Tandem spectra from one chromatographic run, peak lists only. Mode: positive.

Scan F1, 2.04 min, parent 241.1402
m_z: [93.0698,99.0480,123.0786,128.0464,137.0946,141.0766,147.0784,150.0574,151.0389,151.8704,153.0882,155.1120,177.0565,182.0568,207.0610,209.0617,215.0227,217.1046,223.0857,223.1344,239.1174,241.1385]
abundance: [77,107,124,99,151,91,149,135,80,77,135,74,74,83,143,88,83,74,107,124,80,1000]

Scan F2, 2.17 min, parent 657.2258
m_z: [81.0314,92.0539,117.0284,156.0104,207.1393,211.1326,237.1511,268.0615,269.1415,271.0312,272.0359,273.0250,307.1495,385.1712,388.1365,399.1936,409.1823,411.2158,485.0615,533.9924,650.2086,655.3215]
abundance: [34,32,32,433,41,55,40,30,36,1000,184,93,28,51,34,29,73,29,32,29,29,37]

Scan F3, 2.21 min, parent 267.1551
m_z: [95.0503,109.0664,118.0655,125.0900,130.0948,144.0857,145.0924,148.1006,149.0254,156.0103,169.1066,179.1055,191.0638,191.1031,192.9280,202.1263,207.0953,215.0479,233.1675,247.0733,252.1906,267.1537]
abundance: [57,60,57,89,76,98,68,65,73,73,62,92,62,119,65,81,95,73,76,81,81,1000]

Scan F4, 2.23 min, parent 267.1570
m_z: [97.0298,97.0674,109.0628,110.0786,135.0455,135.1151,158.0595,169.1233,170.0605,187.1004,193.0527,202.0674,203.0946,205.0812,234.1808,235.0838,245.0809,249.1454,251.1329,251.1729,265.1549,267.1587]
abundance: [64,49,96,54,53,51,49,60,49,73,49,58,62,53,71,51,54,114,118,89,78,1000]

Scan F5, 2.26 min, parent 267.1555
m_z: [99.0437,113.0602,147.0315,149.0974,151.0603,167.1024,173.0952,175.0723,177.0968,179.0687,185.1308,190.0968,200.0874,209.1132,216.0776,231.1372,232.1535,236.0275,249.1412,250.1208,251.1828,267.1589]
abundance: [56,66,72,74,56,68,138,70,88,58,58,58,56,144,82,82,64,58,76,66,92,1000]

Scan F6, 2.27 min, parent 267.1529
m_z: [81.0675,101.0581,136.0533,157.0839,161.0941,165.0906,171.0472,174.0992,187.1015,191.0588,205.0868,205.1203,209.0951,231.0933,231.1273,245.0413,249.0812,249.1109,250.1138,251.1757,257.0737,267.1530]
abundance: [137,106,78,75,115,152,102,137,81,96,93,90,87,78,115,84,96,199,115,78,87,1000]

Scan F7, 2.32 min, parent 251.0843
m_z: [87.0438,93.0737,129.0493,161.1387,164.0492,165.0491,170.0784,173.0829,182.0886,189.0899,192.0623,193.1237,201.0611,210.0799,219.0164,225.1141,233.1123,233.1525,236.0883,242.0763,242.0973,251.0837]
abundance: [175,197,292,204,212,197,197,190,241,226,183,175,183,219,183,212,285,175,204,234,299,1000]

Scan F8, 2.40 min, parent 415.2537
m_z: [89.0588,123.0506,133.0851,145.0516,171.1026,177.1117,180.0683,202.1028,209.1126,216.1174,221.1352,225.1091,233.1412,239.1139,241.1142,274.1526,328.2109,367.1223,395.2249,413.1715,413.2135,415.2495]
abundance: [758,116,1000,152,113,311,132,367,172,222,225,189,106,166,146,116,103,136,129,225,176,669]

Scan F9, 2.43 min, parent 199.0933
m_z: [91.0535,95.0435,95.0861,107.0844,119.0889,124.9914,128.0304,131.0339,135.9471,140.0472,152.1216,153.0876,163.0817,164.0807,166.0277,166.0615,174.9477,181.0866,182.0874,184.0544,197.1167,199.0919]
abundance: [83,63,66,83,145,56,59,96,73,83,99,56,86,66,86,116,89,116,66,66,135,1000]

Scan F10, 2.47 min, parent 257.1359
m_z: [87.0471,97.0471,121.1004,127.1102,147.0411,147.1144,151.1087,155.1089,159.0024,162.1297,174.0967,176.0373,183.0764,185.9946,194.1144,195.1261,220.0373,221.1400,228.0491,233.0406,242.0257,257.1347]
abundance: [60,66,76,66,104,74,87,68,90,79,63,68,79,63,68,63,63,90,66,96,126,1000]

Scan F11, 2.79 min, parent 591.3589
m_z: [87.0412,89.0602,131.0676,133.0853,137.0569,167.0735,175.0848,177.1109,181.0542,197.0796,221.1393,243.0708,267.1532,291.1217,295.1527,307.1139,309.1716,311.1444,319.1191,367.2053,503.2984,591.3635]
abundance: [120,459,229,978,142,142,137,637,301,240,175,120,440,175,148,238,126,134,123,137,126,1000]

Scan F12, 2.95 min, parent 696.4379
m_z: [133.0875,135.0771,181.0484,211.1653,246.0652,265.1076,297.0574,307.0913,313.0876,323.1106,323.1468,353.2004,361.0571,367.2120,381.1878,395.2103,407.2044,519.1649,600.6825,679.4107,680.4130,696.4422]
abundance: [266,107,113,113,115,113,113,100,110,107,205,110,97,187,115,409,151,143,141,348,115,1000]

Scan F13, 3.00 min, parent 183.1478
m_z: [85.0284,85.0626,93.0320,106.0441,109.1012,119.0862,123.0469,123.1176,124.0643,125.0601,126.0440,137.0965,155.0754,156.1370,157.1381,160.0603,162.0612,167.0514,172.0737,173.0796,181.0795,183.1461]
abundance: [45,80,52,45,45,52,56,62,65,146,45,41,64,1000,148,58,78,41,131,60,52,411]

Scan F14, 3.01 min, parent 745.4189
m_z: [175.0385,181.0488,267.1642,279.1198,303.1612,309.0512,309.1151,323.1341,325.0930,341.1949,351.1807,353.1872,381.1823,383.2034,409.2136,419.1071,432.1652,502.1923,582.3545,741.4615,742.4620,745.4219]
abundance: [31,61,38,31,33,38,38,53,45,40,41,62,34,31,60,40,32,36,35,39,61,1000]

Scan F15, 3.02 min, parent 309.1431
m_z: [81.0698,93.0742,99.0460,99.0807,108.0918,121.0381,125.0982,181.0510,205.1201,224.0965,229.1631,265.1490,273.1228,275.1611,276.0533,291.1330,291.1939,292.1395,293.1763,304.1419,307.1504,309.1438]
abundance: [40,33,35,38,30,43,49,55,38,33,34,31,70,55,74,1000,36,165,33,42,438,742]

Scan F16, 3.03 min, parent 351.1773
m_z: [99.0458,121.0608,131.0802,132.0754,143.1165,193.0726,209.0593,222.1336,230.1139,233.1130,236.1371,243.0116,249.1523,263.0366,278.1447,280.1484,301.0921,333.1706,333.2199,334.2065,349.1637,351.1748]
abundance: [47,39,45,36,47,43,55,36,41,40,43,40,38,39,50,40,43,60,46,67,222,1000]

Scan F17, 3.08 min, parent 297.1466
m_z: [107.0486,125.0575,131.0880,133.0640,139.0738,141.0890,161.1047,165.0900,173.1298,177.0909,191.1066,207.0840,212.1411,221.0638,256.1133,267.1632,277.1547,279.1404,279.2009,281.1395,295.1636,297.1481]
abundance: [635,255,175,1000,180,215,175,315,175,375,315,215,210,310,200,185,185,350,465,345,645,725]

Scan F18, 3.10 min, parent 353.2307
m_z: [91.0531,111.0840,165.0922,167.1067,176.0856,177.0582,181.1181,183.0801,189.1298,226.1423,237.1098,281.0677,287.0926,303.1570,309.0012,335.2173,336.2256,342.1841,349.0010,351.1761,351.2129,353.2258]
abundance: [55,73,70,52,47,60,62,47,50,47,62,65,58,53,60,237,50,62,48,700,382,1000]

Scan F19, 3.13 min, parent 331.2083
m_z: [93.0684,97.0655,99.0431,137.0940,143.1078,162.0610,165.0769,181.0461,183.1600,202.0439,202.0908,207.0760,233.1169,245.0932,247.0833,277.1476,278.0965,295.1929,297.1138,299.1778,329.1950,331.2073]
abundance: [15,38,23,24,20,16,16,33,15,16,15,16,16,23,25,18,20,25,16,17,134,1000]

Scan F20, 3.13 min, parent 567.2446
m_z: [125.0637,149.0989,151.0346,155.0715,181.0488,182.0529,183.0507,189.1239,199.0605,207.1365,305.1260,325.0907,338.2058,343.1017,483.2148,565.1755,565.2260,565.2535,565.2958]
abundance: [23,36,22,23,1000,74,21,55,93,129,26,83,32,258,23,50,35,23,28]

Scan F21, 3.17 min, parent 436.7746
m_z: [80.0531,89.0583,102.0666,133.0880,146.0943,155.0957,177.1080,187.0990,193.1252,199.1212,221.1317,233.1052,237.1154,239.0908,243.1508,265.1610,309.1903,318.1295,419.2363,421.2130,435.1959,435.2317]
abundance: [248,207,189,711,207,319,833,133,156,341,218,163,274,156,270,352,222,148,193,181,478,1000]

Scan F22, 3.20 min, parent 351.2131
m_z: [93.0699,101.0255,181.0510,181.0862,184.0719,212.0697,224.1038,235.0862,236.0941,251.1413,255.1178,277.0949,291.0699,293.1327,333.1286,333.1679,333.2101,334.2014,341.1046,349.1652,349.1997,351.2131]
abundance: [15,19,35,16,15,15,16,19,16,23,20,16,17,20,28,40,79,28,32,72,67,1000]

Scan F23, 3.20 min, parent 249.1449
m_z: [83.0919,94.0277,95.0450,143.0846,144.0136,147.1155,159.0676,163.1284,167.0624,176.0795,180.0677,189.1144,202.1516,207.0639,209.0744,218.1091,220.0825,220.1052,224.9984,237.1038,238.0974,249.1445]
abundance: [48,34,35,34,48,57,39,74,55,65,51,55,35,51,37,64,53,49,48,44,44,1000]

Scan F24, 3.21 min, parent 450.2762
m_z: [89.0600,115.0748,124.0814,133.0675,133.0873,146.0890,155.0989,159.1061,175.0770,177.1105,183.1056,190.1240,195.0646,221.1320,233.1165,255.0447,283.1700,343.1656,351.1401,397.2529,429.0895,450.2757]
abundance: [1000,177,215,148,802,612,818,177,165,802,165,177,152,346,148,181,253,177,173,173,156,363]

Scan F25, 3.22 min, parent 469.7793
m_z: [89.0563,114.1046,125.0985,133.0845,159.0981,166.0924,177.1092,188.1040,195.1061,207.1001,217.1213,251.1247,254.1448,269.1298,277.1424,305.0931,317.0746,449.2446,450.2810,451.2773,461.2675,467.2592]
abundance: [103,92,133,463,118,116,214,124,100,92,116,170,105,98,83,83,105,114,122,96,140,1000]

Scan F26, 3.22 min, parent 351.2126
m_z: [93.0688,117.0930,125.0967,127.0744,181.0468,187.0675,217.1010,235.0913,236.0968,251.0876,262.0722,277.0953,278.1111,293.1357,315.1836,321.0829,331.1977,333.2010,335.1458,349.0001,349.1688,351.2139]
abundance: [21,22,15,15,19,17,13,206,28,16,15,19,15,61,16,17,14,58,19,16,104,1000]

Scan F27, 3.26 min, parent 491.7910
m_z: [89.0577,124.0836,133.0847,144.0766,166.0918,170.0625,177.1126,178.0963,188.1019,210.1139,243.1555,256.1518,265.1433,301.1049,436.2276,453.2318,475.2682,480.7935,481.2949,483.2807,483.7846,489.2227]
abundance: [616,339,831,254,633,260,554,266,266,639,373,260,412,277,237,243,373,282,486,1000,271,305]

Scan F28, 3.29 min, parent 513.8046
m_z: [89.0598,133.0845,144.0791,165.0573,166.0910,177.1113,188.1032,193.0897,221.1441,231.9237,243.1538,254.1438,265.1588,269.1083,298.1658,373.1476,502.8229,505.2894,511.2549,511.2867,512.3044,513.7995]
abundance: [631,642,353,258,553,1000,490,300,284,237,300,421,237,300,263,247,268,674,421,342,626,337]

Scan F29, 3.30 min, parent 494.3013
m_z: [80.0526,89.0603,124.0786,133.0850,150.0996,155.0980,168.1088,175.0956,177.1123,178.1201,179.1164,181.0467,221.1374,223.0883,265.1419,266.1371,267.1545,483.3087,491.2160,491.2654,491.7984,492.2761]
abundance: [141,375,128,1000,86,289,126,95,456,90,88,95,275,86,117,139,106,108,126,108,128,196]

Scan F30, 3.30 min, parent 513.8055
m_z: [89.0587,133.0841,166.0901,177.1091,181.0817,188.1013,209.1482,211.0605,232.1258,254.1454,261.1512,287.0923,298.1599,320.1724,321.1175,331.1125,341.1575,502.8120,504.3029,505.7891,511.2910,512.2557]
abundance: [806,918,918,755,418,745,530,490,480,429,459,449,632,928,418,459,490,418,490,1000,745,469]

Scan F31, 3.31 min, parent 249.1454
m_z: [78.9962,83.0519,85.0639,86.0946,101.0248,137.0423,138.0949,151.0611,153.0912,157.0990,164.0676,173.0852,178.0649,183.0054,183.1160,187.0670,201.0974,206.0840,209.0644,219.1147,241.1859,249.1461]
abundance: [30,42,25,29,29,42,31,37,26,46,30,29,39,25,34,42,27,39,33,33,43,1000]

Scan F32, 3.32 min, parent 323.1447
m_z: [95.0843,123.0784,165.1337,172.0503,182.0500,189.1152,201.1142,203.1119,206.1721,209.1457,229.0711,243.1653,249.1473,262.2229,281.1401,304.1587,307.0842,307.1923,321.1255,321.1653,321.2002,323.1476]
abundance: [90,88,98,81,83,90,79,88,90,88,79,74,100,76,76,95,74,138,176,264,119,1000]

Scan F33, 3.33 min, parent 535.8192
m_z: [80.0542,89.0605,133.0845,144.0752,149.0994,166.0911,175.0916,177.1111,181.0408,188.1004,210.1154,221.1336,265.1618,349.1937,516.3091,516.8181,524.8312,527.3174,527.8063,533.2376,533.2710,534.2244]
abundance: [328,697,945,399,313,308,328,844,323,268,348,278,293,308,328,313,273,475,1000,404,369,273]

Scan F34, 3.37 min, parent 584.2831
m_z: [86.0962,105.1067,124.9996,135.0789,147.0740,165.0905,181.0489,184.0719,185.0755,212.1113,268.0747,277.1407,305.0794,348.6627,535.3215,563.3087,564.2748,581.3371,581.3663,582.3253,582.3683,584.2827]
abundance: [30,28,47,25,29,31,149,1000,65,22,22,25,25,22,28,22,22,105,164,41,42,475]

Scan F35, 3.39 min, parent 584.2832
m_z: [121.0651,144.0549,167.0702,181.0338,181.0501,184.0721,199.0644,201.1294,259.1132,263.0409,265.1471,325.0912,332.3634,411.1985,421.1586,507.4223,567.2673,581.3143,581.3578,582.3188,582.3586,584.2867]
abundance: [35,32,32,56,94,1000,51,29,33,33,38,31,30,47,29,38,29,105,165,65,60,568]

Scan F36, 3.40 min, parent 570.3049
m_z: [80.0524,86.0963,89.0587,124.9972,125.0598,133.0844,165.0916,166.0938,177.1103,184.0732,185.0744,221.0929,221.1403,232.1271,271.0816,355.1129,391.1700,469.2442,567.3123,567.8044,568.3087,570.3021]
abundance: [31,35,150,135,32,205,32,43,56,1000,97,44,37,35,36,35,34,34,282,72,99,597]

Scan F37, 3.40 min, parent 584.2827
m_z: [133.0876,163.0743,177.1060,181.0497,184.0717,185.0781,201.1202,207.1362,247.1287,265.1436,267.1620,321.1385,349.2012,361.1319,363.1696,409.1856,565.2996,581.2969,581.3571,582.2498,582.3201,584.2814]
abundance: [84,75,49,58,879,73,66,46,86,78,42,45,50,53,42,73,50,207,356,54,1000,581]

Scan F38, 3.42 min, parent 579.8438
m_z: [133.0842,144.0764,167.0667,184.0731,210.1149,232.1267,241.1360,248.0918,254.1355,267.1561,276.1541,279.1499,339.1209,342.1906,370.1391,543.2984,568.8582,571.3329,571.8294,577.2617,577.3902,579.8459]
abundance: [681,406,550,587,536,362,377,398,384,536,587,326,485,355,326,341,601,688,674,348,355,1000]

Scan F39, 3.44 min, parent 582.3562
m_z: [89.0596,124.0808,133.0851,155.0992,164.1045,177.1111,178.1172,183.1011,191.0714,199.1233,221.1402,223.1615,237.1536,243.1538,303.1229,401.2539,548.3227,579.2631,579.2996,579.3494,580.2994,580.3557]
abundance: [703,345,1000,854,300,800,146,173,179,836,433,161,146,148,164,151,155,161,215,503,209,215]

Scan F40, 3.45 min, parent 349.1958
m_z: [125.0965,135.0743,143.1075,147.0793,167.0780,167.1076,173.0625,175.1105,183.0987,210.1569,213.1411,223.1919,224.0915,255.1606,261.1048,295.1576,313.1612,315.1761,347.1798,347.2591,347.6501,349.1978]
abundance: [45,54,58,42,33,42,74,34,46,45,32,41,32,33,52,45,125,39,116,115,39,1000]

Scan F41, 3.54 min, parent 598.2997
m_z: [86.0977,125.0004,184.0720,185.0758,595.2982,595.3469,596.3151,596.3564,598.2992]
abundance: [24,34,1000,39,38,111,33,46,663]

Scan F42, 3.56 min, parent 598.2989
m_z: [86.0963,125.0003,167.0668,184.0723,185.0776,186.0779,595.2642,595.3481,598.2984]
abundance: [21,37,21,942,40,30,22,70,1000]

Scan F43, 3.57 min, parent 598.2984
m_z: [184.0723,185.0773,299.1064,595.2969,595.3472,596.3566,598.2991]
abundance: [927,56,24,20,94,30,1000]

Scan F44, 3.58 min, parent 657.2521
m_z: [107.0488,125.0146,181.0492,182.0534,184.0740,199.0578,233.0833,283.0732,325.0871,339.1035,339.1630,343.1015,381.2034,415.1417,416.2406,433.1631,483.2134,619.3958,654.3255,654.3967,655.3463,655.4112]
abundance: [51,62,1000,120,341,122,58,48,82,61,74,304,54,63,57,49,83,48,122,51,120,106]

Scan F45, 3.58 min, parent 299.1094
m_z: [85.0660,95.0860,107.0522,111.0431,111.0836,127.0785,133.0994,163.0683,165.0896,183.0988,203.0931,207.1316,222.1494,223.1700,225.0636,231.0904,263.1616,279.1345,279.1983,280.1902,297.1608,299.1114]
abundance: [22,42,21,21,32,44,24,24,49,38,20,21,52,21,22,21,33,28,58,59,55,1000]

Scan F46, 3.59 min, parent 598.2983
m_z: [124.9990,147.0807,177.0539,183.0736,184.0728,185.0778,201.1092,212.1079,235.0197,241.1391,267.1586,299.1147,339.1754,359.1476,379.2152,382.2055,595.2411,595.3422,596.2171,596.2828,596.3589,598.2990]
abundance: [98,25,26,34,1000,57,28,27,27,25,46,31,31,25,42,28,64,173,28,40,57,811]

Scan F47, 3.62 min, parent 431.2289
m_z: [97.1010,117.0690,139.0748,155.1077,159.0625,173.1312,212.1417,223.1893,233.1176,243.1276,249.1070,267.1431,287.1486,337.0757,377.2306,379.2414,385.0997,395.2404,413.2094,413.2502,429.2114,431.2273]
abundance: [331,325,506,279,221,312,253,234,273,416,305,240,675,227,500,286,266,273,338,260,539,1000]

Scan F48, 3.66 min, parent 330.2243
m_z: [125.0586,153.0686,161.0950,163.1106,165.1261,185.0562,187.0654,191.1101,209.1204,210.1213,211.0243,228.1059,239.1143,240.0891,253.1816,273.1010,277.1825,295.1894,296.1935,299.0807,303.1286,319.1520]
abundance: [352,139,151,178,133,90,87,90,449,135,105,120,99,108,114,133,120,1000,208,102,160,145]

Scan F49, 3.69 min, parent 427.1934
m_z: [121.0633,125.0607,125.0949,143.1011,149.0969,153.0846,156.0099,189.1288,207.1429,209.0773,211.0981,239.0889,261.1674,285.0212,295.1134,314.6645,395.2365,409.1049,409.2568,413.2332,425.2199,427.1945]
abundance: [70,51,105,51,114,68,59,61,68,97,84,55,55,94,50,69,51,64,87,50,110,1000]

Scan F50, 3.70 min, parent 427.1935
m_z: [107.0868,147.0390,147.0820,167.0276,167.1053,173.0885,177.0543,184.0803,189.1107,211.0970,211.1259,239.1370,265.1043,267.1607,275.1239,370.1035,410.1073,416.7068,424.2072,425.2154,425.2551,427.1961]
abundance: [58,61,74,50,52,54,58,64,57,56,49,53,61,56,82,52,93,49,57,378,213,1000]

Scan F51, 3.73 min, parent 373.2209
m_z: [86.0712,93.0675,125.0945,143.1077,153.0887,157.0864,164.1188,173.0922,175.0978,184.0773,207.0949,209.1173,231.1322,241.0749,245.1443,301.1515,309.0535,329.2033,333.7679,339.2261,371.1725,373.2215]
abundance: [111,100,239,161,122,200,100,100,272,164,111,119,136,100,136,119,97,114,131,119,386,1000]

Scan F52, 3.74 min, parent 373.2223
m_z: [83.0857,97.0651,99.0412,111.0666,123.0794,139.0737,155.1056,157.0757,173.0918,189.1125,213.1156,245.1393,254.1341,285.0687,299.1929,339.1840,339.9911,354.2094,355.2146,371.1681,371.2474,373.2173]
abundance: [93,115,110,98,98,81,107,90,100,112,90,193,81,105,85,93,83,98,176,120,83,1000]

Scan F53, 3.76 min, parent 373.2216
m_z: [83.0473,95.0846,97.0989,111.0802,125.0975,139.0747,167.1035,175.0919,183.0950,184.0812,187.0912,189.1136,229.1033,244.0738,261.0328,331.2321,337.2032,339.2292,371.1344,371.1730,371.2191,373.2180]
abundance: [71,116,83,79,127,76,79,82,75,75,65,58,72,61,59,59,134,85,62,76,75,1000]

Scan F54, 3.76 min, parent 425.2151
m_z: [81.0314,105.0723,123.0782,125.0972,141.0919,165.0214,183.0585,203.0880,217.1395,235.1389,245.0690,251.1375,305.1347,329.1746,351.1311,352.2204,373.9832,388.2356,390.1974,407.1974,423.2009,425.2161]
abundance: [67,60,103,69,63,78,63,62,74,76,65,67,89,65,71,62,69,74,62,63,335,1000]

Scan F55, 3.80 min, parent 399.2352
m_z: [99.0400,107.0842,122.0969,123.1171,125.0956,127.0773,143.1050,179.1043,181.0976,187.0800,211.0867,212.0644,239.1262,245.0458,248.1200,281.1376,308.2333,334.1679,361.2798,366.2425,397.1542,399.2373]
abundance: [86,102,70,116,102,98,67,114,91,70,72,70,70,88,91,86,70,81,95,86,93,1000]

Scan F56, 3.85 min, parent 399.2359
m_z: [123.0793,137.1409,141.0890,149.1304,171.0961,183.1361,191.1100,193.0862,207.1373,209.1133,210.1594,219.0508,345.1899,346.2048,363.2077,365.2290,367.2046,381.2490,397.1819,397.2213,397.2559,399.2332]
abundance: [99,66,59,45,91,56,45,52,59,109,52,51,47,47,48,58,54,62,96,259,121,1000]

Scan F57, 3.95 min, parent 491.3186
m_z: [157.1026,167.1067,171.1037,183.1019,221.0955,227.1236,229.1045,235.0830,245.1400,255.1167,321.1595,335.1881,341.1164,363.1901,430.2291,439.0078,456.2772,457.2560,477.2611,488.2701,489.2537,491.3181]
abundance: [46,80,38,43,41,44,57,36,41,36,43,60,36,41,47,36,36,39,52,59,103,1000]

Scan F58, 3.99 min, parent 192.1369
m_z: [91.0512,97.9928,100.0750,107.0845,118.9566,119.0479,120.0495,133.0984,135.0417,135.0792,143.0804,149.9570,151.9995,160.0752,161.0558,192.1381]
abundance: [12,20,25,16,9,428,16,12,12,10,14,16,9,17,14,1000]

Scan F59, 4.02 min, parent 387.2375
m_z: [83.0864,95.0830,97.1012,107.0840,109.0969,125.0965,143.1057,151.0988,171.1001,172.1031,189.1120,207.0458,216.0416,223.1452,231.0649,263.0779,337.2142,351.2102,369.2216,370.2268,385.2651,387.2335]
abundance: [62,54,130,95,48,303,44,45,124,59,170,45,50,46,45,63,67,62,103,46,75,1000]

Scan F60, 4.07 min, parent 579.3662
m_z: [123.0372,131.0465,181.0413,223.0992,245.1211,282.1040,337.1279,354.2347,363.2127,377.2336,389.1854,423.2789,424.2557,463.2650,465.2869,519.2080,561.3293,577.2626,577.3093,577.3311,577.4226,579.3611]
abundance: [76,74,72,76,115,69,74,77,67,105,86,71,89,150,100,72,136,105,499,484,76,1000]

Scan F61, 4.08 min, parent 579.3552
m_z: [116.0703,123.0773,151.0820,167.0800,177.0919,215.1004,219.1132,227.0651,268.1581,298.1583,463.2647,464.2712,507.2768,517.2777,521.2919,576.2464,576.3278,576.3691,577.2799,577.3317,577.7336,579.3538]
abundance: [78,119,83,123,81,87,112,94,85,81,161,85,83,96,141,119,110,166,177,875,81,1000]

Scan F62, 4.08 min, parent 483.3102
m_z: [93.0659,123.0408,125.0927,135.0789,137.0937,145.0237,163.0784,167.0695,178.0569,208.0953,266.1898,267.1234,283.1528,291.1441,326.6608,345.1459,397.1157,416.0789,431.2358,467.2236,476.2339,481.2431]
abundance: [315,528,370,435,426,389,333,324,417,333,352,602,435,370,343,352,389,324,379,379,352,1000]

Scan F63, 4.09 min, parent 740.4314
m_z: [110.1010,184.0748,209.1169,247.9948,343.1517,365.1497,367.1356,377.2283,395.2394,420.7118,435.2245,444.2298,447.2352,488.9103,491.3069,519.3624,559.1959,703.3367,737.4520,738.3754,738.4227,740.4324]
abundance: [56,1000,68,52,47,53,60,61,55,50,48,47,50,58,61,52,47,73,81,58,68,497]
